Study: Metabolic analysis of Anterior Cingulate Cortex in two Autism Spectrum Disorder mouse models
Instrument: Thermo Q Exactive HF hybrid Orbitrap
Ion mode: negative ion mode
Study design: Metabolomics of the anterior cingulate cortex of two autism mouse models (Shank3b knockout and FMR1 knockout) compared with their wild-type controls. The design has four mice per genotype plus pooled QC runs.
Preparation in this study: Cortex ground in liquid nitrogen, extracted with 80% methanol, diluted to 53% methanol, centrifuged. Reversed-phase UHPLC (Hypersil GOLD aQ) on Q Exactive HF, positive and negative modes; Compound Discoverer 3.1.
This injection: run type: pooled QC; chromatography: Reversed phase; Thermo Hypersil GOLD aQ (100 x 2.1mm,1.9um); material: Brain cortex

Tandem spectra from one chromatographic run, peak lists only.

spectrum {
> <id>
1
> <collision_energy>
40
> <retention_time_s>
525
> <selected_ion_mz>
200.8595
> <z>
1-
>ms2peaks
(59.0140 | 98),
(99.9261 | 999),
(100.9263 | 38),
(200.8596 | 686)
}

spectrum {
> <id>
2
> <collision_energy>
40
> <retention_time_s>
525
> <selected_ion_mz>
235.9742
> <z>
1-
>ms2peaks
(59.0140 | 999),
(191.9845 | 80),
(208.9511 | 29),
(235.9744 | 47)
}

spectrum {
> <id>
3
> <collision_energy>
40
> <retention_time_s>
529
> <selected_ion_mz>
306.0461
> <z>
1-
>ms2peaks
(66.8315 | 922),
(85.7638 | 972),
(119.8397 | 883),
(160.9816 | 881),
(186.7797 | 983),
(299.4351 | 999)
}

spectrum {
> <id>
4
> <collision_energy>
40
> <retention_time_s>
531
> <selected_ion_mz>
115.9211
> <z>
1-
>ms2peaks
(99.9261 | 416),
(100.9262 | 13),
(115.9210 | 999)
}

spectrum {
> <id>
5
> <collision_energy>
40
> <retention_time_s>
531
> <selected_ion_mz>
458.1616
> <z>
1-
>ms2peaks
(71.8966 | 359),
(143.0460 | 598),
(169.0491 | 482),
(272.0906 | 486),
(295.1234 | 450),
(301.8633 | 403),
(306.0769 | 999),
(327.2902 | 444)
}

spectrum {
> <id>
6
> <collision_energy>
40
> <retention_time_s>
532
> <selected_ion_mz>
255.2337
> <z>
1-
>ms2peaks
(255.1700 | 12),
(255.2336 | 999),
(255.3149 | 12)
}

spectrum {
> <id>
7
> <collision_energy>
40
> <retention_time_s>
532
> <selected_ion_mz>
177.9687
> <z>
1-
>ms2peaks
(59.0140 | 999),
(90.9238 | 30),
(91.9318 | 31),
(151.9533 | 34)
}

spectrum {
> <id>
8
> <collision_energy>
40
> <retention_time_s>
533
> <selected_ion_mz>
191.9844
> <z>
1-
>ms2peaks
(59.0140 | 999),
(67.8892 | 21),
(91.9317 | 24),
(98.0677 | 23),
(107.9267 | 63)
}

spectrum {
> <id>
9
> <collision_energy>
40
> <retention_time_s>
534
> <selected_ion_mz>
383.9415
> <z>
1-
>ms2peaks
(59.0140 | 999),
(73.0645 | 183),
(77.0541 | 181),
(108.9475 | 200),
(235.9740 | 297),
(271.0613 | 208)
}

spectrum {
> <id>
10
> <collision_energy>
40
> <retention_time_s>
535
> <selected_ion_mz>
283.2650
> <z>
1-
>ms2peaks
(283.1729 | 8),
(283.1866 | 7),
(283.2648 | 999),
(283.3217 | 6),
(283.3365 | 7)
}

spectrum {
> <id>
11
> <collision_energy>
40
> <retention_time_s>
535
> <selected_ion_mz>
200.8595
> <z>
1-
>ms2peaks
(59.0140 | 78),
(99.9261 | 999),
(100.9263 | 35),
(200.8597 | 678)
}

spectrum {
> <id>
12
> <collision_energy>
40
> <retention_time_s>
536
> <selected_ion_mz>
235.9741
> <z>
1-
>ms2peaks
(59.0140 | 999),
(191.9845 | 82),
(208.9514 | 29),
(235.9741 | 45)
}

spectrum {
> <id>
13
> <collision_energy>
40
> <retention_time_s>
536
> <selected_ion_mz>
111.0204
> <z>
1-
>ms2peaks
(110.9759 | 296),
(111.0086 | 366),
(111.0202 | 999),
(111.0455 | 451)
}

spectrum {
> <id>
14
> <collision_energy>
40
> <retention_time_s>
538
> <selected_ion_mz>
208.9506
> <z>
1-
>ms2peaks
(59.0140 | 224),
(103.9918 | 101),
(160.9042 | 112),
(178.9115 | 999),
(187.1386 | 111),
(208.9505 | 333)
}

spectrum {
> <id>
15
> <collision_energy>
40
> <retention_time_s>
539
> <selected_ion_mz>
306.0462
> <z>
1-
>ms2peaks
(64.6660 | 751),
(65.8564 | 839),
(87.8554 | 773),
(101.9160 | 806),
(102.1546 | 787),
(169.3535 | 999),
(288.0368 | 938),
(294.1390 | 972)
}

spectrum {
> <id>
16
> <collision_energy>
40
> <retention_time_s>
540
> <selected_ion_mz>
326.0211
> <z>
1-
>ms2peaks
(105.0717 | 141),
(149.0610 | 999),
(150.0651 | 133),
(302.2821 | 121)
}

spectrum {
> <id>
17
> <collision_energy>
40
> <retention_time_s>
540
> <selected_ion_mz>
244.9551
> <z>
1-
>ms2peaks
(141.9289 | 45),
(142.9253 | 999),
(143.9252 | 62),
(170.9598 | 47),
(178.0693 | 42),
(226.8565 | 64),
(244.9552 | 483)
}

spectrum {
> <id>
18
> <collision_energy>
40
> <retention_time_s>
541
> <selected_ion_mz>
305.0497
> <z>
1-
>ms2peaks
(70.2965 | 999),
(92.1333 | 906),
(111.9975 | 924)
}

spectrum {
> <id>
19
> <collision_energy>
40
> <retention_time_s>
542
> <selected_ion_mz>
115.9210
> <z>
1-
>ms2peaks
(99.9261 | 394),
(100.9261 | 11),
(115.9210 | 999)
}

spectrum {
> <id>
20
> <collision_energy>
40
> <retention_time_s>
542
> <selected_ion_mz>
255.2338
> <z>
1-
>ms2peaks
(63.8077 | 11),
(255.2336 | 999)
}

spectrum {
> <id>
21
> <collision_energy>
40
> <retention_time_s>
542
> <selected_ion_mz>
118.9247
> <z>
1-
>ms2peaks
(98.1140 | 7),
(99.9258 | 27),
(101.9243 | 82),
(118.9247 | 999)
}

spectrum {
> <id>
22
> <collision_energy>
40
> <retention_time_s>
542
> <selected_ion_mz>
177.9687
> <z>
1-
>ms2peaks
(59.0140 | 999),
(90.9236 | 41),
(92.9291 | 21)
}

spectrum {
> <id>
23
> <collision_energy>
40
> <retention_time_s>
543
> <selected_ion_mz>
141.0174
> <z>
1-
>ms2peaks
(58.3833 | 86),
(59.0140 | 999),
(64.7321 | 101),
(136.5727 | 101)
}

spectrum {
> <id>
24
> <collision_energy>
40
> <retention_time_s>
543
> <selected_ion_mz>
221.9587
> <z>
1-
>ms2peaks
(59.0140 | 999),
(149.1097 | 150),
(161.9336 | 149),
(177.9688 | 504)
}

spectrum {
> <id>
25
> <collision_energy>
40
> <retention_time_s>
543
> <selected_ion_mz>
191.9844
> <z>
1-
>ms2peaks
(59.0140 | 999),
(66.9581 | 21),
(80.9562 | 26),
(101.1263 | 30),
(107.9265 | 51),
(149.1093 | 21)
}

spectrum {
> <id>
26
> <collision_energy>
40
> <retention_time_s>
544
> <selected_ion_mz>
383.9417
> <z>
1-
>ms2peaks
(59.0140 | 999),
(80.9666 | 190),
(91.0410 | 232),
(172.1300 | 203),
(207.9801 | 286),
(235.9753 | 473)
}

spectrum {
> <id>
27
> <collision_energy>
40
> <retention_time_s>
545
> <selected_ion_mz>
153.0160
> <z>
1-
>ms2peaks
(112.8189 | 77),
(120.8979 | 63),
(125.5595 | 60),
(133.0097 | 999),
(153.0172 | 157)
}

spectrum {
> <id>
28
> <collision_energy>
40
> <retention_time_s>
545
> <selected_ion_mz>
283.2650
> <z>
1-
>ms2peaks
(70.8153 | 10),
(283.2650 | 999)
}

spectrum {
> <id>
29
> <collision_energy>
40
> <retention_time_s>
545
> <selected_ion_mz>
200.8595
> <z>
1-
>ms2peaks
(59.0140 | 72),
(99.9261 | 999),
(100.9262 | 43),
(200.8597 | 700)
}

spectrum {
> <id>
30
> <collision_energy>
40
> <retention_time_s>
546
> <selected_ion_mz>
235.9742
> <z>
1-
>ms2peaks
(59.0140 | 999),
(191.9845 | 77),
(208.9510 | 28),
(235.9739 | 49)
}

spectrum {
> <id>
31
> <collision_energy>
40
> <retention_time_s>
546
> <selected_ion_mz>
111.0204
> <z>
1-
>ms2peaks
(62.9479 | 245),
(109.0154 | 250),
(111.0204 | 999)
}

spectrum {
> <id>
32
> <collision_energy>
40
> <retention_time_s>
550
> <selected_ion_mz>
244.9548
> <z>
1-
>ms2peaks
(71.0783 | 39),
(80.9623 | 49),
(86.0749 | 42),
(103.9494 | 35),
(142.9253 | 999),
(143.9256 | 90),
(150.8463 | 48),
(244.9558 | 474)
}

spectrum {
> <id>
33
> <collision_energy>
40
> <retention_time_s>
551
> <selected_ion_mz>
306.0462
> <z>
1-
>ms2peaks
(62.7441 | 630),
(65.5265 | 586),
(66.2037 | 729),
(78.2226 | 677),
(97.5115 | 689),
(146.5794 | 686),
(175.0210 | 743),
(175.7228 | 816),
(254.6762 | 732),
(280.4355 | 797),
(288.0365 | 999),
(302.2969 | 864)
}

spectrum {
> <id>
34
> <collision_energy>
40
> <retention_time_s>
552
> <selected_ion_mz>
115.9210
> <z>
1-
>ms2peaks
(99.9261 | 396),
(100.9264 | 11),
(115.9210 | 999)
}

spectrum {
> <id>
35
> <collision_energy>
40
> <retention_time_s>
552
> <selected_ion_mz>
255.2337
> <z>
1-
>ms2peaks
(255.1538 | 10),
(255.2337 | 999),
(255.2835 | 7),
(255.2967 | 11)
}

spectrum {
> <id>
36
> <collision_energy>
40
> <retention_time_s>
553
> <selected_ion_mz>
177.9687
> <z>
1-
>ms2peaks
(59.0140 | 999),
(90.9240 | 39),
(91.9318 | 27),
(151.9526 | 26),
(177.9684 | 21)
}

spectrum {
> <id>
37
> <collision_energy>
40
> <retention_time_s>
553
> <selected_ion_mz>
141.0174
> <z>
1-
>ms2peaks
(59.0140 | 999),
(94.1363 | 90),
(114.1703 | 107),
(131.2993 | 104),
(137.8562 | 111)
}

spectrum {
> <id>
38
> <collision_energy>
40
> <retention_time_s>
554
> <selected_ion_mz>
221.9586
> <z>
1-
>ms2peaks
(59.0140 | 999),
(67.9092 | 141),
(128.8298 | 150),
(177.9684 | 536)
}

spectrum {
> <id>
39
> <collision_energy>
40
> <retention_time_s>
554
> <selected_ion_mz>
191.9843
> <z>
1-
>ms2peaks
(59.0140 | 999),
(90.9233 | 31),
(107.9268 | 73),
(146.1471 | 28)
}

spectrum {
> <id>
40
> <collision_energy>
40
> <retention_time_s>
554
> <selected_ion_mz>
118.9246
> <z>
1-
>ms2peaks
(99.9259 | 22),
(101.9244 | 72),
(118.9247 | 999)
}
